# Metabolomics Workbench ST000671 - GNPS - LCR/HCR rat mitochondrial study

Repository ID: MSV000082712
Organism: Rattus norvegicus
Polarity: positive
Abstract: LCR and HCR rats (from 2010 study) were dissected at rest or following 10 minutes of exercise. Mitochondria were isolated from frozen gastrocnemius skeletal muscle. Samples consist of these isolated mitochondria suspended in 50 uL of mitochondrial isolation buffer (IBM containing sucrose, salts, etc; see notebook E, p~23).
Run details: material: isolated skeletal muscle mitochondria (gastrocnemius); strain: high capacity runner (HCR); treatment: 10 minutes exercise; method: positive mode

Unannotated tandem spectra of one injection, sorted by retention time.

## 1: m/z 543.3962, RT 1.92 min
543.391: 999
436.772: 280
526.381: 88
133.087: 74
177.107: 57
428.259: 53
89.063: 40
534.877: 30
221.141: 25

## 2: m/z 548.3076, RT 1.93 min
548.310: 999
531.271: 449
489.238: 173
119.085: 97
104.109: 43
263.126: 37
397.193: 34
411.182: 25

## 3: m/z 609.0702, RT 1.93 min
609.068: 999
548.310: 448
133.082: 265
100.110: 230
578.808: 123
177.102: 102
374.740: 99
118.923: 84
303.228: 44
89.067: 24

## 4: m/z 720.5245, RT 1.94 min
720.525: 999
703.501: 381
591.375: 140
333.280: 99
647.438: 88
133.087: 64
177.113: 49
535.311: 42
221.148: 39
289.253: 26
265.171: 22
89.061: 22
377.307: 18
277.217: 17
718.226: 16
309.192: 16

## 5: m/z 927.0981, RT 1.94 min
927.104: 999
277.222: 27
918.590: 21
131.071: 18
133.088: 16
277.208: 14
177.114: 14
235.120: 13
191.105: 11
279.163: 9
233.203: 8
459.276: 7
233.184: 6
147.077: 6
307.162: 6
265.162: 6
924.140: 5
918.564: 5

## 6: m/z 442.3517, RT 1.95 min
425.320: 999
442.353: 845
271.152: 732
313.201: 219
121.063: 147
165.091: 131
209.113: 91
89.060: 66
319.264: 55
369.268: 55
177.112: 47
133.086: 41

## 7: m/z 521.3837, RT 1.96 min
521.383: 999
414.756: 484
406.245: 251
177.112: 244
465.168: 192
504.270: 143
133.085: 142
448.199: 108
510.382: 86
89.063: 72
259.006: 61
492.336: 56
121.064: 42
243.153: 40
504.348: 29
117.088: 27

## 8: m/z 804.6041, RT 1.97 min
804.600: 999
591.356: 123
133.085: 23
177.111: 21
787.575: 20
769.553: 17
802.027: 15
675.399: 15
221.137: 13
547.329: 12
309.188: 11
265.161: 10
563.284: 9
741.442: 7
89.066: 7
425.202: 7
102.131: 6
441.267: 6
161.043: 6
131.073: 5
675.372: 5

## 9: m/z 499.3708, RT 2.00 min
499.372: 999
392.742: 350
482.347: 295
384.229: 246
133.083: 165
345.945: 100
177.111: 72
89.056: 68
102.065: 36
177.126: 24

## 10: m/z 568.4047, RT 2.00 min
510.355: 999
184.072: 454
100.113: 103

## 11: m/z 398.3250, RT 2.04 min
398.326: 999
227.126: 969
381.304: 438
269.174: 307
121.066: 211
325.233: 185
165.092: 169
139.074: 48

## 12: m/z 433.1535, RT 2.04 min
433.154: 999
335.182: 127
377.100: 113
321.030: 95
271.207: 64
318.196: 58
244.997: 51
243.171: 45
279.118: 39
377.081: 24
223.043: 18
223.053: 18
215.142: 18
377.123: 16
281.122: 14
57.072: 9
335.158: 7
159.077: 5

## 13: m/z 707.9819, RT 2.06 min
707.983: 999
691.467: 453
699.471: 276
133.085: 136
277.217: 91
89.061: 50
177.117: 50
265.157: 44
415.269: 43
321.251: 38
233.185: 37
579.338: 36
705.201: 36
221.143: 36
477.305: 33
327.162: 33
327.201: 33
697.451: 32
664.460: 31
620.428: 30
577.430: 29
565.356: 29

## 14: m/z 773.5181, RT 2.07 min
773.521: 999
752.521: 55
389.274: 45
771.046: 35
609.398: 31
653.431: 26
277.217: 25
765.008: 21
741.488: 21
697.449: 20
664.469: 19
603.430: 19
327.227: 18
563.366: 18
133.088: 17
283.201: 17
741.463: 14
303.228: 13
131.074: 13
177.123: 10
87.044: 9

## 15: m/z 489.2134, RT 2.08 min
472.336: 999
433.157: 993
377.085: 564
377.100: 445
359.207: 234
471.363: 221
277.218: 206
360.218: 193
278.216: 170
165.088: 168
321.034: 156
147.019: 141
360.202: 124
471.333: 124
133.086: 101
121.064: 80
471.318: 63

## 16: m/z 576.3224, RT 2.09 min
559.386: 999
576.320: 419
447.258: 252
277.217: 234
531.277: 161
233.189: 117
133.085: 103
88.114: 67
165.092: 66
177.111: 65
119.083: 63
321.245: 62
515.357: 56
121.065: 53
89.061: 53

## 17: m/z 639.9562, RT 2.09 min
639.959: 999
631.442: 210
133.086: 135
177.111: 89
637.417: 76
608.400: 69
221.139: 45
609.404: 40
564.366: 38
353.212: 38
219.116: 36
441.268: 34
89.061: 33
377.214: 31
608.377: 30
265.163: 29
565.350: 29
199.125: 25
209.116: 23
309.177: 21
57.072: 18
178.116: 16

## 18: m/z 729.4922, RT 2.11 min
729.494: 999
720.977: 93
720.540: 55
620.439: 46
664.482: 43
177.110: 40
653.416: 37
133.084: 34
609.397: 31
415.286: 29
89.062: 28
721.013: 25
708.473: 25
721.466: 17
353.219: 16
532.393: 14
265.129: 13
319.230: 11
711.958: 11
697.446: 11
131.069: 11
603.431: 10

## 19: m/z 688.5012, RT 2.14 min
688.499: 999
559.382: 325
113.095: 115
515.367: 26

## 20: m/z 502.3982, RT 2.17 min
502.405: 999
485.377: 542
317.188: 156
335.287: 120
316.186: 91
372.248: 81
121.072: 80
133.084: 67
89.055: 65
334.274: 60
315.177: 58
209.115: 58
371.237: 56
165.089: 47
429.309: 45
210.122: 32
467.311: 32

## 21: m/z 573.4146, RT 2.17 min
573.418: 999
564.900: 251
133.084: 95
459.274: 95
327.202: 86
453.178: 84
565.406: 69
221.133: 69
371.234: 67
177.112: 65
345.315: 62
513.203: 56
503.313: 56
476.304: 54
283.176: 53
89.059: 47
453.196: 44
147.081: 42
175.099: 38
191.103: 38
415.257: 33
259.203: 31

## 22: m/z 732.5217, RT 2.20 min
732.526: 999
603.407: 274
113.095: 117
714.450: 17
696.411: 17
603.473: 16
620.428: 14
95.086: 14
725.464: 13
725.491: 13

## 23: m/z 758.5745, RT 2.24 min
758.572: 999
133.085: 76
177.113: 49
756.062: 49
722.478: 38
659.467: 36
397.250: 35
251.149: 34
233.187: 32
750.513: 29
735.486: 29
353.217: 27
319.226: 25
275.209: 23
471.340: 23

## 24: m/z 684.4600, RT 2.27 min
684.458: 999
519.301: 79
569.409: 55
89.061: 42
133.088: 40
645.385: 29
221.081: 26
87.049: 21
325.220: 21
275.134: 19
261.189: 19
177.118: 15
581.376: 14
537.355: 13
133.079: 13
131.074: 13
400.311: 12

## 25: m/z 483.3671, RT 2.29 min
483.360: 999
427.301: 824
371.241: 639
315.185: 348
315.171: 238
165.087: 170
121.066: 145
177.110: 88
221.153: 87
89.056: 83
204.950: 63
209.122: 42

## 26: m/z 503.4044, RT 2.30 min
503.404: 999
486.371: 177
430.311: 151
318.187: 131
317.186: 116
374.251: 115
429.311: 76
373.256: 74
316.188: 68
209.112: 34
123.062: 33
486.220: 29
121.066: 26
166.094: 25
133.085: 23
290.251: 23
279.222: 22
122.069: 22
468.301: 22
234.194: 20
372.241: 19
165.094: 13

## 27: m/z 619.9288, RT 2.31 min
619.932: 999
603.401: 490
611.414: 215
133.084: 155
610.921: 117
277.216: 102
89.059: 98
177.113: 73
555.355: 69
610.900: 68
602.895: 63
233.190: 62
213.089: 59
239.104: 59
491.277: 57
265.162: 55
546.348: 53
602.403: 52
476.318: 49
471.345: 42
554.870: 38
171.081: 37

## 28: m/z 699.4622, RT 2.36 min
277.218: 999
143.082: 718
177.117: 599
133.087: 519
89.065: 283
121.062: 165

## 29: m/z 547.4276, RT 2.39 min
547.424: 999
530.401: 176
474.346: 109
362.210: 87
474.329: 82
418.279: 80
360.212: 70
488.277: 59
361.221: 41
473.335: 36
417.267: 31
419.231: 21
322.244: 18
278.219: 17
474.367: 17
166.096: 16
417.286: 16
336.284: 14
277.218: 13
473.354: 11
416.271: 10
133.085: 9

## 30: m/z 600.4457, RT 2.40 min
600.447: 999
471.328: 332
113.095: 191
277.220: 50
133.082: 31
415.256: 20
527.369: 15
